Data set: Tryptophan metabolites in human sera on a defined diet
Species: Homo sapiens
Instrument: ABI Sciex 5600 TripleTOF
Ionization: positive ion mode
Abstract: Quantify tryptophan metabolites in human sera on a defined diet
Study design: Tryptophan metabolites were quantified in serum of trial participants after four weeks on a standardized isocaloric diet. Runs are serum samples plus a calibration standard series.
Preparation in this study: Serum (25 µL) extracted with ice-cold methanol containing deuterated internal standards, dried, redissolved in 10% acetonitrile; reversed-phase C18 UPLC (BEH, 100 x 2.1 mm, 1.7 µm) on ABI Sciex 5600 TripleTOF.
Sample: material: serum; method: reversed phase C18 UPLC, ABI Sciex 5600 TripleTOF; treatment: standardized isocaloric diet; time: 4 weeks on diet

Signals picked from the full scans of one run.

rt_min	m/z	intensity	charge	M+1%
8.05	405.297	5.5e2	-	-
8.05	100.965	3.4e2	-	-
8.05	137.109	2.1e2	-	-
8.05	149.074	1.7e2	-	-
8.05	301.183	1.3e2	-	-
8.05	165.109	1.1e2	-	-
8.05	270.310	7.5e1	-	-
8.09	124.976	1.1e3	-	-
8.09	278.205	8.7e2	-	-
8.09	109.111	6.8e2	-	-
8.09	155.122	6.3e2	-	-
8.09	236.966	5.1e2	-	-
8.09	208.967	4.1e2	-	-
8.09	171.167	3.7e2	-	-
8.09	205.109	3.7e2	1	19
8.09	219.199	3.4e2	-	-
8.09	226.167	3.3e2	-	-
8.09	272.070	3.0e2	-	-
8.09	383.311	2.9e2	-	-
8.09	406.298	2.6e2	-	-
8.09	251.156	2.6e2	-	-
8.09	183.123	2.4e2	-	-
8.09	167.124	2.4e2	-	-
8.09	279.127	2.4e2	-	-
8.09	221.179	2.3e2	-	-
8.09	90.515	2.3e2	-	-
8.09	267.189	2.2e2	-	-
8.09	400.339	2.2e2	-	-
8.09	186.006	2.1e2	-	-
8.09	277.251	2.0e2	-	-
8.09	243.148	1.9e2	-	-
8.09	203.076	1.9e2	-	-
8.09	86.066	1.8e2	-	-
8.09	293.171	1.7e2	-	-
8.09	218.952	1.6e2	-	-
8.09	177.074	1.6e2	-	-
8.09	327.118	1.6e2	-	-
8.09	105.964	1.6e2	-	-
8.09	104.018	1.4e2	-	-
8.09	171.096	1.4e2	-	-
8.09	141.003	1.4e2	-	-
8.09	265.133	1.3e2	-	-
8.09	297.207	1.3e2	-	-
8.09	131.963	1.3e2	-	-
8.09	250.207	1.2e2	-	-
8.09	225.984	1.1e2	-	-
8.09	268.136	1.1e2	-	-
8.09	225.283	1.1e2	-	-
8.09	259.220	1.1e2	-	-
8.09	181.104	9.1e1	-	-
8.09	138.001	8.9e1	-	-
8.09	102.022	7.8e1	-	-
8.09	131.131	7.5e1	-	-
8.09	163.957	6.3e1	-	-
8.09	135.058	5.7e1	-	-
8.13	210.133	1.2e2	-	-
8.13	141.082	6.9e1	-	-
8.17	153.143	9.8e2	-	-
8.17	287.115	8.1e2	-	-
8.17	135.130	7.2e2	-	-
8.17	312.257	2.2e2	-	-
8.17	170.112	7.9e1	-	-
8.17	145.115	7.0e1	-	-
8.21	181.142	4.5e2	-	-
8.21	283.185	3.5e2	-	-
8.21	69.999	2.6e2	-	-
8.21	139.089	2.4e2	-	-
8.21	116.984	9.5e1	-	-
8.21	193.106	8.1e1	-	-
8.21	75.951	4.5e1	-	-
8.24	222.172	8.5e2	-	-
8.24	267.152	7.3e2	-	-
8.24	172.151	6.9e2	-	-
8.24	335.167	6.9e2	-	-
8.24	200.185	5.6e2	-	-
8.24	227.153	5.4e2	1	21
8.24	195.933	4.9e2	-	-
8.24	256.220	3.2e2	-	-
8.24	235.122	3.1e2	-	-
8.24	313.183	2.8e2	-	-
8.24	133.114	2.8e2	-	-
8.24	128.982	2.7e2	-	-
8.24	84.966	2.5e2	-	-
8.24	258.916	2.4e2	-	-
8.24	234.011	2.3e2	-	-
8.24	145.969	2.3e2	-	-
8.24	107.095	2.1e2	-	-
8.24	282.171	1.7e2	-	-
8.24	147.130	1.7e2	-	-
8.24	133.942	1.6e2	-	-
8.24	161.113	1.6e2	-	-
8.24	137.075	1.6e2	-	-
8.24	279.189	1.5e2	-	-
8.24	309.240	1.3e2	-	-
8.24	188.087	1.1e2	-	-
8.24	183.096	1.1e2	-	-
8.24	207.198	1.1e2	-	-
8.24	146.945	8.3e1	-	-
8.24	262.888	7.9e1	-	-
8.24	99.957	7.8e1	-	-
